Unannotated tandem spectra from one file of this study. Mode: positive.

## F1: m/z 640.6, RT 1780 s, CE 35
**> 50 %** 631.2; 628.3
**15–50 %** 576.7; 597.7; 622.4; 623.2; 632.3; 598.4; 570.4; 566.1; 509.0; 512.0; 595.9; 571.3

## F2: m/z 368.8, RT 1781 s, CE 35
**> 50 %** 351.0; 350.1; 359.3; 310.9; 352.0; 326.2
**15–50 %** 368.9; 339.9; 296.2; 340.9; 327.2; 311.8; 285.8; 241.0

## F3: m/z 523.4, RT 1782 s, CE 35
**> 50 %** 414.4; 505.5; 515.0
**15–50 %** 513.9; 506.4; 379.7; 395.1; 466.5; 405.5; 465.2
**≤ 15 %** 478.6; 481.8; 226.0; 390.2

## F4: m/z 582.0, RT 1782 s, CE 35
**> 50 %** 572.7
**15–50 %** 569.7; 563.5; 564.3; 517.5
**≤ 15 %** 575.7; 573.5; 508.3; 570.6; 506.8; 539.0; 510.1; 561.8; 540.8

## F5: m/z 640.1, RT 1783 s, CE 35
**> 50 %** 630.7; 628.0
**15–50 %** 621.6; 517.6; 622.5; 596.8; 631.7; 569.5; 512.0; 575.7; 509.0; 595.9; 597.8; 582.0

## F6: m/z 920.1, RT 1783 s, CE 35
**> 50 %** 901.6
**15–50 %** 910.6; 902.7; 748.9; 846.1
**≤ 15 %** 806.0; 779.6; 855.7; 780.6; 827.5; 847.1; 578.4; 834.8; 903.7

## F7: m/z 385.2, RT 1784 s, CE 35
**> 50 %** 367.3; 256.1; 321.0; 384.8
**15–50 %** 368.2; 311.2; 376.8; 257.0; 324.4; 313.1; 202.0; 376.0; 325.5; 340.0

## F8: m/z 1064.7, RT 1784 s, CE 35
**> 50 %** 983.8; 1046.2; 991.1
**15–50 %** 1001.2; 975.0; 997.3; 933.5; 982.1; 1000.3; 983.0; 1047.0; 1049.8
**≤ 15 %** 984.7; 992.0

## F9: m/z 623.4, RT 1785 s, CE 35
**> 50 %** 606.5; 605.4
**15–50 %** 344.3; 431.1
**≤ 15 %** 332.3; 263.1; 326.3; 614.6; 235.2; 403.3; 350.2; 613.8; 274.2; 343.5

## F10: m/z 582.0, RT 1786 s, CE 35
**> 50 %** 572.7
**15–50 %** 563.7; 569.6
**≤ 15 %** 517.6; 570.4; 564.5; 508.5; 538.6; 575.7

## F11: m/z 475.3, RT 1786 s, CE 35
**> 50 %** 466.0; 447.0; 344.9; 457.3; 466.8
**15–50 %** 475.1; 400.8; 458.1; 430.0; 347.0; 387.6; 360.9; 431.1; 410.8

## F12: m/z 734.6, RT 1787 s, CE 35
**> 50 %** 387.3; 599.3; 714.6; 258.0; 500.3; 722.3
**15–50 %** 716.7; 581.4; 454.5; 275.3; 482.4; 670.9; 724.9; 671.6
